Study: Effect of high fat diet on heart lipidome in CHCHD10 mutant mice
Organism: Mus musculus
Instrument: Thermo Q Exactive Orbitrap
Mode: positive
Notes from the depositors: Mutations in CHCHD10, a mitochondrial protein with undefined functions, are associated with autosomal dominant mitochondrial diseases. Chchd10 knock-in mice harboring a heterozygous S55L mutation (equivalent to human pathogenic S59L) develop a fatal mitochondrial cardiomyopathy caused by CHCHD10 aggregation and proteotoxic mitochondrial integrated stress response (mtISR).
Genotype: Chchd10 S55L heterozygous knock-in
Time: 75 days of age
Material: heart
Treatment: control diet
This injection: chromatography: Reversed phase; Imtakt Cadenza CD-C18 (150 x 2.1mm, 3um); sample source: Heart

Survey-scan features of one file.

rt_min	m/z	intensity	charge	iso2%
22.14	631.5652	3.6e6	1	-
22.14	579.5346	3.4e6	1	-
22.14	619.5272	3.3e6	1	7
22.14	661.5162	2.0e6	1	14
22.14	635.5005	6.1e5	1	-
22.14	730.5189	4.5e5	1	-
22.14	1056.8065	3.5e5	1	-
22.14	682.6342	2.6e5	-	-
22.14	597.5441	2.4e5	-	-
22.14	704.5065	2.4e5	-	-
22.16	341.3045	4.9e6	1	4
22.16	603.5322	4.3e6	1	-
22.16	753.4274	2.0e6	1	9
22.16	623.5611	1.4e6	1	-
22.16	577.5178	1.4e6	1	-
22.16	674.6062	1.2e6	1	-
22.16	679.5625	7.0e5	-	-
22.16	994.8208	5.6e5	1	-
22.16	814.6857	3.3e5	-	-
22.16	911.7305	2.4e5	1	-
22.18	313.2732	3.4e6	1	-
22.18	657.5788	1.8e6	1	14
22.18	706.6806	1.5e6	1	12
22.18	598.5765	1.3e6	1	-
22.18	555.5344	1.1e6	1	-
22.18	619.5062	3.2e5	1	-
22.18	817.6513	3.1e5	-	-
22.18	638.6078	2.7e5	-	-
22.20	749.7484	4.5e6	1	13
22.20	607.5659	3.7e6	1	9
22.20	735.7326	3.3e6	1	-
22.20	686.5840	3.2e6	1	19
22.20	692.6653	2.2e6	1	-
22.20	589.5552	2.2e6	1	10
22.20	537.5222	1.7e6	1	-
22.20	612.6072	1.2e6	1	-
22.20	721.7173	1.1e6	1	-
22.20	610.6121	7.9e5	1	-
22.20	755.5887	6.1e5	1	-
22.20	786.6379	5.9e5	1	-
22.20	697.5733	4.9e5	1	-
22.20	282.2787	3.2e5	-	-
22.20	738.5956	2.9e5	-	-
22.22	846.6936	3.3e6	1	22
22.22	692.6187	2.6e6	1	14
22.22	922.7246	2.7e5	-	-
22.24	654.6380	8.7e5	1	19
22.24	674.6447	3.8e5	1	-
22.26	709.7171	3.7e6	1	14
22.26	660.5683	3.0e6	1	-
22.26	666.6491	2.1e6	1	-
22.26	586.5916	1.9e6	1	12
22.26	680.6652	1.3e6	1	11
22.26	580.6024	7.1e5	1	-
22.26	264.2681	6.9e5	-	-
22.26	760.6202	5.4e5	1	18
22.26	894.6926	4.2e5	1	-
22.26	730.5732	3.5e5	-	-
22.26	684.6497	2.9e5	-	-
22.26	574.5927	2.9e5	-	-
22.26	831.7307	2.9e5	1	-
22.26	1104.8192	2.9e5	1	-
22.26	780.6692	2.6e5	1	-
22.28	695.6996	1.1e6	1	-
22.28	826.7095	3.7e5	1	-
22.28	606.6903	2.6e5	-	-
22.28	712.5802	2.5e5	-	-
22.30	843.7307	2.4e6	1	17
22.30	624.5928	8.6e5	1	-
22.30	809.6981	3.6e5	1	-
22.30	754.6537	3.3e5	-	-
22.30	788.6509	3.0e5	-	-
22.30	1006.7822	2.7e5	1	-
22.30	570.4575	2.4e5	-	-
22.32	824.6544	4.1e6	1	18
22.32	846.6361	4.6e5	1	-
22.32	898.7240	4.4e5	1	-
22.34	716.6183	2.6e5	-	-
22.38	980.2776	2.6e6	1	90
22.38	749.5479	1.3e6	-	-
22.38	771.6031	7.3e5	1	-
22.38	906.7740	4.9e5	1	23
22.38	765.5231	3.2e5	1	-
22.38	679.5632	2.4e5	-	-
22.40	657.5830	1.3e6	1	-
22.40	626.5901	8.1e5	-	-
22.40	718.6344	7.3e5	1	-
22.40	768.6716	6.9e5	1	-
22.40	1036.7662	5.7e5	1	-
22.40	1035.7602	4.8e5	-	-
22.40	932.7901	4.2e5	-	-
22.40	905.7630	3.6e5	-	-
22.40	1062.7817	3.1e5	-	-
22.40	852.6446	2.3e5	-	-
22.42	680.6184	1.3e6	1	11
22.42	674.6074	9.8e5	1	-
22.42	794.6869	7.0e5	1	-
22.42	676.6581	6.2e5	1	-
22.42	793.5569	6.0e5	-	-
22.42	930.7750	4.6e5	1	-
22.42	1040.8023	3.0e5	1	-
22.42	684.6281	2.6e5	-	-
22.42	838.6716	2.5e5	-	-
22.44	597.4875	4.6e6	1	-
22.44	651.6473	3.7e6	1	-
22.44	830.6622	2.3e6	1	17
22.44	1030.8045	1.8e6	1	41
22.44	577.5189	1.4e6	1	-
22.44	812.6958	1.1e6	-	-
22.44	1004.7887	6.3e5	1	-
22.44	698.6075	4.5e5	-	-
22.44	621.4868	4.4e5	1	-
22.44	1014.7866	4.4e5	1	-
22.44	738.0583	2.6e5	-	-
22.44	839.6730	2.6e5	-	-
22.44	1080.8193	2.6e5	-	-
22.44	809.5851	2.5e5	-	-
22.46	662.6435	4.9e6	1	17
22.46	644.6334	3.5e6	1	15
22.46	654.6029	1.0e6	1	-
22.46	856.7169	9.8e5	1	-
22.46	886.7242	7.1e5	1	-
22.46	904.7589	6.1e5	-	-
22.46	646.6113	5.7e5	1	-
22.46	1061.7733	4.9e5	-	-
22.46	840.6838	4.3e5	-	-
22.46	763.7636	3.9e5	-	-
22.46	1008.7988	3.3e5	-	-
22.46	571.4729	2.5e5	-	-
22.46	288.2528	2.5e5	-	-
22.46	636.5561	2.3e5	-	-
22.48	835.5985	3.7e6	1	21
22.48	668.6538	3.2e6	1	13
22.48	625.6318	3.2e6	1	-
22.48	841.6800	3.1e6	1	16
22.48	1056.8198	2.1e6	1	-
22.48	860.7069	5.9e5	1	-
22.48	633.5300	3.3e5	-	-
22.48	1121.9962	3.1e5	-	-
22.48	744.6472	3.0e5	-	-
22.50	1170.8512	1.5e6	1	29
22.50	698.6642	4.2e5	-	-
22.50	545.5084	3.8e5	-	-
22.50	477.4449	3.6e5	-	-
22.50	575.5010	3.4e5	-	-
22.52	658.6100	3.8e6	1	-
22.52	726.6380	1.7e6	1	-
22.52	627.5352	8.9e5	-	-
22.52	673.5170	7.2e5	1	-
22.52	674.5840	4.6e5	-	-
22.52	675.5868	3.8e5	-	-
22.52	1083.8375	3.2e5	-	-
22.52	395.3671	3.1e5	-	-
22.52	856.6791	3.0e5	-	-
22.54	608.6695	4.3e6	1	10
22.54	680.6647	2.5e6	1	-
22.54	709.6130	1.9e6	1	-
22.54	600.6061	1.3e6	1	-
22.54	710.7212	1.0e6	-	-
22.54	264.2681	6.0e5	-	-
22.54	823.7145	5.4e5	-	-
22.54	840.7270	3.9e5	-	-
22.54	551.5031	3.1e5	-	-
22.54	666.6370	2.9e5	-	-
22.55	683.5978	4.3e6	1	-
22.55	647.4591	4.0e6	1	14
22.55	700.6231	3.6e6	1	-
22.55	694.6812	2.0e6	1	-
22.55	1058.8155	1.9e6	1	28
22.55	916.7061	6.4e5	1	-
22.55	665.5875	6.2e5	-	-
22.55	1075.8396	5.3e5	1	-
22.55	934.8050	4.4e5	-	-
22.55	389.3044	4.4e5	-	-
22.55	1016.8025	4.1e5	-	-
22.55	619.5675	3.8e5	-	-
22.55	385.2730	3.7e5	-	-
22.55	1106.8338	3.7e5	-	-
22.55	908.7894	3.6e5	-	-
22.57	682.5974	4.0e6	-	-
22.57	659.5945	1.9e6	1	-
22.57	656.5812	1.8e6	-	-
22.57	708.6118	1.7e6	-	-
22.57	547.4720	1.7e6	1	-
22.57	676.6228	1.3e6	1	-
22.57	832.7145	1.2e6	-	-
22.57	651.5339	5.8e5	-	-
22.57	734.6292	5.7e5	-	-
22.57	858.7256	5.2e5	-	-
22.57	720.6867	4.6e5	1	-
22.57	844.6775	2.7e5	-	-
22.59	800.6528	5.7e5	-	-
22.59	1006.7810	2.4e5	-	-
22.61	617.5127	1.8e6	1	16
22.61	1054.2952	1.2e6	1	102
22.61	722.7498	3.0e5	-	-
22.63	337.2732	2.3e6	-	-
22.63	1169.7388	8.4e5	1	-
22.63	833.7171	4.9e5	-	-
22.65	781.4581	4.3e6	1	9
22.65	833.4712	2.0e6	1	-
22.65	850.4985	1.3e6	-	-
22.65	851.4788	9.9e5	-	-
22.65	754.6508	9.0e5	1	-
22.65	367.3204	5.5e5	1	-
22.65	572.5245	4.7e5	-	-
22.65	1187.7503	4.3e5	1	-
22.65	712.6320	3.9e5	-	-
22.65	395.3517	3.2e5	-	-
22.65	622.6310	2.9e5	-	-
22.65	564.4286	2.8e5	-	-
22.65	1155.0978	2.5e5	-	-
22.67	1034.8139	1.1e6	1	-
22.67	370.4040	9.9e5	1	-
22.67	1051.8411	4.0e5	-	-
22.67	690.6743	3.0e5	-	-
22.67	930.7231	2.8e5	1	-
22.67	782.6845	2.6e5	1	-
22.69	633.5814	1.7e6	1	-
22.69	341.3045	1.5e6	1	-
22.69	874.7241	1.5e6	1	21
22.69	676.6588	1.1e6	1	-
22.69	369.3361	7.3e5	-	-
22.69	900.7412	6.2e5	1	-
22.69	798.6803	3.3e5	-	-
22.69	1054.8168	2.7e5	1	-
22.69	859.4873	2.6e5	-	-
22.71	642.6026	4.6e6	1	-
22.71	607.5647	4.0e6	1	-
22.71	685.6110	1.7e6	1	-
22.71	620.7064	1.4e6	1	-
22.71	720.6492	1.4e6	1	-
22.71	702.6376	1.2e6	1	-
22.71	340.2923	4.1e5	-	-
22.73	634.5407	1.6e6	1	-
22.73	639.6478	1.3e6	1	-
22.73	816.7047	1.3e6	1	-
22.73	874.7844	8.5e5	-	-
22.73	338.3412	7.9e5	-	-
22.73	802.6871	6.5e5	-	-
22.73	658.6469	6.4e5	1	-
22.73	682.6697	6.3e5	1	-
22.73	482.4051	4.2e5	-	-
22.73	912.7634	4.0e5	-	-
22.73	752.5574	3.2e5	-	-
22.73	660.5568	2.9e5	-	-
22.73	387.2889	2.4e5	-	-
22.73	1173.8703	2.3e5	-	-
22.75	748.5266	5.0e6	-	-
22.75	703.5738	4.2e6	-	-
22.75	768.5518	3.3e6	1	16
22.75	531.4075	2.9e6	-	-
22.75	609.5810	2.8e6	1	13
22.75	774.5421	2.7e6	-	-
22.75	787.6655	2.5e6	1	17
22.75	565.5535	1.9e6	1	-
22.75	813.6882	1.8e6	-	-
22.75	731.6049	1.5e6	-	-
22.75	766.5757	1.5e6	-	-
22.75	902.8156	1.3e6	1	-
22.75	614.6228	1.3e6	1	-
22.75	744.5524	1.2e6	1	-
22.75	900.8005	1.0e6	-	-
22.75	876.8005	1.0e6	1	-
22.75	796.5864	9.6e5	-	-
22.75	776.5558	9.4e5	-	-
22.75	814.6326	8.9e5	-	-
22.75	746.5658	7.6e5	-	-
22.75	712.6813	7.4e5	1	-
22.75	629.5509	7.1e5	-	-
22.75	759.6338	6.8e5	1	-
22.75	1010.8139	6.3e5	1	-
22.75	837.7298	6.0e5	-	-
22.75	785.6484	4.8e5	-	-
22.75	537.5365	4.4e5	1	-
22.75	848.7679	4.4e5	-	-
22.75	651.5901	4.1e5	-	-
22.75	850.7844	3.7e5	-	-
22.75	570.5455	3.4e5	-	-
22.75	264.2680	3.1e5	-	-
22.75	932.7895	3.1e5	-	-
22.75	748.7896	2.8e5	-	-
22.75	681.4835	2.7e5	-	-
22.75	881.7580	2.7e5	-	-
22.75	864.8727	2.6e5	-	-
22.77	737.7482	3.4e6	1	12
22.77	751.7642	3.0e6	1	14
22.77	591.5706	2.3e6	1	9
22.77	694.6810	2.3e6	1	-
22.77	651.5345	2.0e6	1	-
22.77	708.6969	1.9e6	1	-
22.77	1058.8352	1.8e6	1	41
22.77	583.5663	1.5e6	1	-
22.77	723.7321	1.4e6	1	20
22.77	672.6257	1.1e6	1	-
22.77	608.6329	9.0e5	1	-
22.77	587.5041	9.0e5	-	-
22.77	644.6076	5.9e5	-	-
22.77	855.7435	4.1e5	-	-
22.77	673.5166	3.5e5	-	-
22.77	613.5178	2.8e5	-	-
22.77	696.6127	2.8e5	-	-
22.77	1041.8068	2.6e5	-	-
22.79	547.4721	1.7e6	-	-
22.79	661.6116	1.6e6	1	-
22.79	1032.8201	1.3e6	1	-
22.79	605.5499	1.1e6	1	-
22.79	678.6388	9.7e5	1	-
22.79	1128.3142	9.6e5	1	-
22.79	1030.8158	5.1e5	-	-
22.79	698.6455	3.6e5	-	-
22.79	383.3303	3.5e5	-	-
22.79	624.2358	2.8e5	-	-
22.79	990.7867	2.6e5	-	-
22.79	310.3101	2.5e5	-	-
22.81	635.5958	2.3e6	1	-
22.81	1130.3141	1.3e6	1	30
22.81	890.7798	7.1e5	1	-
22.81	626.6063	5.8e5	1	-
22.81	338.2765	5.7e5	-	-
22.81	808.7024	3.7e5	-	-
22.81	797.7033	3.5e5	-	-
22.81	670.5972	3.1e5	-	-
22.81	933.7929	2.5e5	-	-
22.83	872.7099	1.1e6	1	-
22.83	944.7386	4.3e5	1	-
22.83	819.5287	3.2e5	-	-
22.83	1055.8209	2.4e5	-	-
22.85	617.5847	1.3e6	1	-
22.85	835.4864	8.8e5	-	-
22.85	652.6234	7.8e5	1	-
22.85	704.6905	5.8e5	1	-
22.85	834.7165	5.2e5	1	-
22.85	1172.7571	3.7e5	-	-
22.85	853.4950	3.4e5	-	-
22.85	587.5439	2.5e5	-	-
22.87	1028.8005	6.0e5	1	-
22.87	860.7332	4.2e5	1	-
22.87	619.5283	2.9e5	-	-
22.87	709.6514	2.8e5	-	-
22.87	917.7980	2.6e5	-	-
22.88	1189.7645	3.5e5	-	-
22.88	601.4527	2.9e5	-	-
22.90	828.6491	2.6e6	1	19
22.90	682.6341	9.4e5	1	-
22.90	794.6194	5.8e5	-	-
22.90	1171.7534	5.4e5	-	-
22.90	852.5162	5.2e5	-	-
22.90	654.6658	4.9e5	-	-
22.90	695.0109	2.4e5	-	-
22.90	840.6925	2.4e5	-	-
22.90	936.8200	2.3e5	-	-
22.92	684.6129	2.0e6	-	-
22.92	696.6852	1.2e6	1	13
22.92	754.6696	9.1e5	1	-
22.92	636.5555	5.7e5	1	-
22.92	708.6485	5.2e5	-	-
22.92	853.5188	5.1e5	-	-
22.92	653.5482	4.2e5	-	-
22.92	726.6954	4.2e5	1	-
22.92	1182.9271	3.4e5	-	-
22.94	664.6594	4.5e6	1	14
22.94	646.6486	3.1e6	1	12
22.94	892.7168	1.3e6	1	28
22.94	866.7782	3.8e5	1	-
22.94	588.5069	3.7e5	-	-
22.94	820.8463	3.5e5	1	-
22.94	972.7687	2.7e5	-	-
22.94	735.0617	2.6e5	-	-
22.96	1068.3480	4.6e6	1	106
22.96	710.6286	2.4e6	1	19
22.96	736.6439	1.6e6	-	-
22.96	737.6458	1.4e6	1	-
22.96	713.6432	8.2e5	1	-
22.96	1004.8030	7.1e5	-	-
22.96	730.6697	5.0e5	1	-
22.96	763.6628	4.8e5	-	-
22.96	663.9484	4.3e5	-	-
22.96	928.7718	2.4e5	-	-
22.98	549.4876	1.2e6	-	-
22.98	728.6540	7.8e5	1	-
22.98	782.6439	7.7e5	1	-
22.98	616.5369	3.9e5	-	-
22.98	669.6178	3.6e5	-	-
22.98	969.8361	3.6e5	-	-
22.98	622.6495	3.4e5	-	-
22.98	736.0607	2.9e5	-	-
22.98	838.7462	2.8e5	1	-
22.98	623.6526	2.5e5	-	-
22.98	830.6970	2.4e5	-	-
22.98	565.5668	2.3e5	-	-
23.00	687.6267	1.3e6	1	-
23.00	704.6549	9.4e5	-	-
23.00	892.7936	8.4e5	-	-
23.00	889.7691	5.2e5	-	-
23.00	660.9514	3.6e5	-	-
23.00	825.6760	2.5e5	1	-
23.02	722.6644	2.0e6	1	-
23.02	1042.8186	1.3e6	1	-
23.02	980.8039	7.5e5	-	-
